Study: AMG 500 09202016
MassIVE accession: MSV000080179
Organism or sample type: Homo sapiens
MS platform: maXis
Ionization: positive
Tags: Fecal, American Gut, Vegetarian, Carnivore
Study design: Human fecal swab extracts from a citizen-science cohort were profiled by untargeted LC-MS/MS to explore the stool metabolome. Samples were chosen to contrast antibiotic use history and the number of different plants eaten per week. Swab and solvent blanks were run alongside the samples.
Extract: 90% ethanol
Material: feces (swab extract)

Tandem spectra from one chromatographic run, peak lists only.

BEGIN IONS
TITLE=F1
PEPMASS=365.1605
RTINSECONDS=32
365.159 100
363.165 10
305.155 1
321.121 1
346.168 1
345.206 1
337.209 1
167.176 1
END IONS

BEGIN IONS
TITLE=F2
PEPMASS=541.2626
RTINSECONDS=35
541.262 100
539.264 3
291.066 1
539.204 1
539.176 1
END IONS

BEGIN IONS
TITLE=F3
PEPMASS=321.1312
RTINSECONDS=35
321.131 100
319.136 48
173.131 4
233.156 3
86.095 3
303.141 3
207.061 3
226.213 3
240.081 3
110.074 2
268.157 2
140.999 2
140.070 2
156.081 2
280.997 2
301.074 2
118.046 2
279.014 2
120.046 2
275.060 2
85.083 2
192.072 2
END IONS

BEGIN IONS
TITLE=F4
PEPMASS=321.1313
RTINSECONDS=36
321.131 100
319.136 36
173.128 7
187.145 4
302.118 3
86.096 3
183.097 2
302.151 1
145.053 1
132.070 1
186.126 1
292.053 1
301.102 1
161.092 1
160.044 1
261.132 1
185.140 1
150.057 1
304.126 1
135.058 1
155.110 1
211.054 1
END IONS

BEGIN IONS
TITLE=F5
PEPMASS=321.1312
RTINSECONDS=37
321.131 100
319.134 27
261.129 3
173.131 3
201.124 3
302.126 2
303.142 2
187.137 2
304.167 2
304.138 1
142.085 1
86.101 1
104.054 1
207.119 1
249.121 1
244.037 1
233.042 1
186.109 1
187.071 1
210.058 1
220.136 1
220.986 1
END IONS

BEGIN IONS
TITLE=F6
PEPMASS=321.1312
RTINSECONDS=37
321.132 100
319.135 41
173.129 5
86.096 2
302.131 2
201.129 2
261.128 2
257.095 2
150.053 2
187.141 2
303.137 2
89.059 1
161.036 1
223.021 1
313.109 1
319.193 1
158.110 1
159.065 1
231.086 1
267.139 1
302.166 1
178.040 1
END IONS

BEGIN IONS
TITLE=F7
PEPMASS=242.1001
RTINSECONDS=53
242.101 100
197.130 10
86.093 8
99.046 8
132.078 8
125.109 8
209.107 8
190.994 7
84.077 7
224.096 7
153.049 6
182.040 6
223.107 6
225.089 6
190.012 6
219.191 6
138.984 6
169.098 6
178.093 6
180.098 6
196.058 6
198.006 6
END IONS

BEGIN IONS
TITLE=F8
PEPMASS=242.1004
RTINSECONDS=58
242.103 100
84.080 24
112.076 21
198.130 18
232.080 18
131.042 17
151.028 17
115.055 16
85.101 15
87.102 14
144.069 14
195.111 14
119.085 13
129.063 13
173.014 13
133.074 12
225.112 12
116.068 12
126.972 12
141.097 12
197.013 12
198.023 11
END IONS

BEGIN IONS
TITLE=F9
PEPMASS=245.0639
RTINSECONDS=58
245.061 100
198.126 23
156.101 21
212.085 20
226.188 19
145.065 18
86.095 18
141.101 17
129.101 16
153.055 15
154.044 15
85.045 15
112.072 14
225.011 13
183.146 13
170.123 13
237.030 13
75.054 12
156.081 12
84.079 12
226.008 12
84.044 11
END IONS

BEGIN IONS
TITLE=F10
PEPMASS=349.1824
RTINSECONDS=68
349.184 100
200.138 11
84.080 11
347.214 10
204.123 10
173.127 8
112.076 7
347.155 7
331.166 7
307.105 7
109.100 6
186.114 6
302.118 6
347.273 6
87.054 6
178.080 6
197.085 6
123.041 6
152.104 5
215.137 5
189.042 5
299.348 5
END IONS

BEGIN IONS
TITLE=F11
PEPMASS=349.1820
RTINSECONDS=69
349.181 100
216.095 11
347.227 11
214.167 7
227.197 7
86.097 5
172.154 5
228.023 5
325.995 5
112.076 5
173.123 5
194.974 5
201.125 4
126.980 4
235.136 4
256.067 4
134.058 4
186.116 4
99.041 4
142.995 4
221.038 4
331.132 4
END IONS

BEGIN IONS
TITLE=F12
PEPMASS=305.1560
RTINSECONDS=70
305.156 100
227.200 17
155.144 13
120.067 11
142.032 10
303.160 10
102.055 10
187.135 10
118.087 10
219.173 10
124.048 9
124.118 9
158.089 9
157.135 9
172.096 9
219.060 9
254.997 9
88.042 9
128.032 9
177.169 8
251.077 8
119.004 8
END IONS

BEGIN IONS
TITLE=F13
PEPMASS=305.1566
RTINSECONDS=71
305.157 100
303.141 12
86.094 11
132.105 10
156.100 8
191.089 8
153.075 7
173.055 7
250.896 7
159.118 7
295.159 6
190.962 6
187.150 6
173.998 5
203.053 5
207.053 5
263.046 5
233.950 5
130.047 5
203.139 5
241.114 5
244.143 5
END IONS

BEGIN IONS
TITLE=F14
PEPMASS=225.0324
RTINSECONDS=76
202.016 100
131.969 33
178.997 33
97.969 28
120.082 26
184.005 21
147.111 19
197.010 16
160.990 14
103.036 14
149.068 14
109.064 13
151.065 13
180.126 13
114.091 13
140.073 12
130.087 12
81.072 11
116.074 11
220.031 11
90.945 11
96.973 11
END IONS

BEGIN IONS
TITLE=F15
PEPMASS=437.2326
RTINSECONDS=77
437.237 100
307.861 12
379.203 10
289.906 10
339.210 10
284.076 9
203.139 8
277.116 8
434.193 8
337.209 7
375.288 7
393.165 7
154.999 7
292.270 7
127.041 7
197.097 7
300.059 7
417.076 7
435.180 7
411.012 6
182.088 6
257.098 6
END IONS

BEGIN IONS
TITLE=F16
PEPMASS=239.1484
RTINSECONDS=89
89.059 100
133.084 64
142.048 28
239.152 24
177.109 21
193.138 18
129.101 15
141.998 15
84.081 14
163.110 14
177.073 14
216.091 14
222.082 14
102.053 13
107.069 13
215.928 13
164.101 12
167.111 12
187.139 12
90.063 11
175.113 11
163.077 11
END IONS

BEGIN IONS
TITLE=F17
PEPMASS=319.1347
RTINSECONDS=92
319.136 100
84.078 45
188.075 30
154.121 24
204.070 23
173.139 22
317.164 22
249.110 21
155.050 21
200.028 20
257.095 20
102.088 19
130.069 18
299.171 18
225.085 18
247.017 18
116.067 17
185.077 17
141.067 17
183.068 16
184.043 16
188.120 16
END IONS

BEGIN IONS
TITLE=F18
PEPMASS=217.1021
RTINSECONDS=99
217.101 100
144.081 46
84.083 16
89.954 15
181.012 15
99.034 15
182.115 13
191.985 12
112.107 11
185.169 11
134.929 11
100.023 10
152.148 10
129.139 10
132.081 9
79.052 8
84.960 7
END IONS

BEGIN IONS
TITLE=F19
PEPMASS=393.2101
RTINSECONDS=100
393.210 100
149.022 3
329.180 3
355.191 3
217.140 2
347.181 2
125.939 2
348.198 2
167.035 1
227.204 1
120.081 1
247.141 1
277.073 1
331.223 1
184.167 1
391.191 1
207.085 1
391.144 1
147.074 1
231.174 1
315.088 1
337.205 1
END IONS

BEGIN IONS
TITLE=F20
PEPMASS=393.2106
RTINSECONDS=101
393.210 100
149.022 9
347.184 6
325.153 3
167.033 3
348.190 2
309.177 2
227.198 2
357.195 2
274.343 2
147.073 2
151.081 2
357.070 2
268.037 2
294.963 2
182.054 2
221.124 2
129.064 2
365.203 2
97.098 2
137.000 2
187.054 2
END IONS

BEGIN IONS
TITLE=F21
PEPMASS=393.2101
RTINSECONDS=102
393.209 100
347.186 3
149.021 2
167.034 2
383.652 2
375.211 2
259.122 2
144.082 2
330.189 1
186.020 1
136.074 1
329.078 1
314.202 1
374.164 1
86.098 1
240.067 1
257.147 1
258.070 1
368.854 1
316.909 1
132.002 1
167.063 1
END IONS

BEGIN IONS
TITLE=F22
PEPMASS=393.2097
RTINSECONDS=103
393.211 100
149.026 7
345.154 3
199.174 3
375.171 3
173.081 3
191.102 3
296.118 3
97.066 3
285.125 3
263.122 3
374.138 3
133.089 2
188.049 2
251.121 2
271.049 2
150.084 2
177.104 2
329.187 2
86.097 2
241.156 2
258.110 2
END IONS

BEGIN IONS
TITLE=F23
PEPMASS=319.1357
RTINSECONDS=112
319.137 100
86.095 26
301.126 19
257.086 18
211.083 16
229.095 16
250.113 15
317.154 13
150.059 12
231.123 12
227.206 12
285.907 12
283.107 11
190.998 11
149.070 10
256.234 10
201.115 10
137.063 9
189.127 9
174.136 9
202.078 9
205.090 9
END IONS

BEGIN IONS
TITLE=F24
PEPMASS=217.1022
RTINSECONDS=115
217.104 100
144.078 12
128.106 11
114.984 10
95.019 9
129.054 8
112.108 8
131.006 8
142.117 8
84.958 7
197.151 6
172.128 5
END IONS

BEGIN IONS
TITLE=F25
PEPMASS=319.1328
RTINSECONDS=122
319.133 100
84.081 33
198.087 32
271.101 31
317.136 29
253.098 29
317.160 27
211.088 25
199.102 22
156.078 21
185.069 21
290.088 21
125.056 20
169.049 20
109.030 20
302.097 20
144.048 19
312.021 19
229.125 19
139.050 18
227.965 18
158.129 17
END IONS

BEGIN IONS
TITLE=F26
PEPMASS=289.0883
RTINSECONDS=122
227.203 100
130.091 62
222.022 60
136.953 56
280.075 49
204.010 47
127.034 46
218.075 46
191.993 45
97.066 44
174.971 44
169.085 42
163.075 41
243.034 40
131.972 39
214.918 39
266.070 39
266.925 39
113.069 38
156.079 38
133.027 36
246.997 36
END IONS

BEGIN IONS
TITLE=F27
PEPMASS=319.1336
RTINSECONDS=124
319.135 100
301.118 56
211.085 31
317.167 28
132.100 22
257.086 16
230.021 16
173.130 15
155.980 14
317.220 14
93.067 14
145.138 13
165.025 13
213.923 13
223.088 13
131.082 12
142.069 12
184.062 12
159.082 12
263.133 12
109.100 11
287.072 11
END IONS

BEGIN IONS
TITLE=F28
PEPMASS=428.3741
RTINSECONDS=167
89.082 100
133.120 77
177.158 27
102.094 24
124.113 21
80.074 17
155.139 15
87.066 12
146.132 7
107.097 6
111.102 5
134.123 5
221.194 4
131.104 4
425.836 4
164.148 4
180.150 4
166.133 4
142.127 3
90.086 3
175.144 3
144.114 3
END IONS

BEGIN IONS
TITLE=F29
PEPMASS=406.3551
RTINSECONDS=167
89.082 100
133.121 61
177.157 22
124.113 18
102.094 16
80.075 16
155.140 8
87.066 7
90.086 7
146.135 7
107.098 6
134.123 5
168.151 5
144.115 4
111.103 4
131.105 3
221.204 3
283.248 2
END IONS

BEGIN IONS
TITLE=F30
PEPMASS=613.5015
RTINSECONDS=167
613.500 100
611.491 62
345.270 19
89.082 16
133.119 15
177.159 7
285.231 6
166.131 5
470.389 5
346.277 5
486.387 5
611.988 4
87.067 3
180.150 3
305.269 3
225.198 2
137.096 2
178.163 2
610.487 2
195.173 2
134.123 2
239.211 2
END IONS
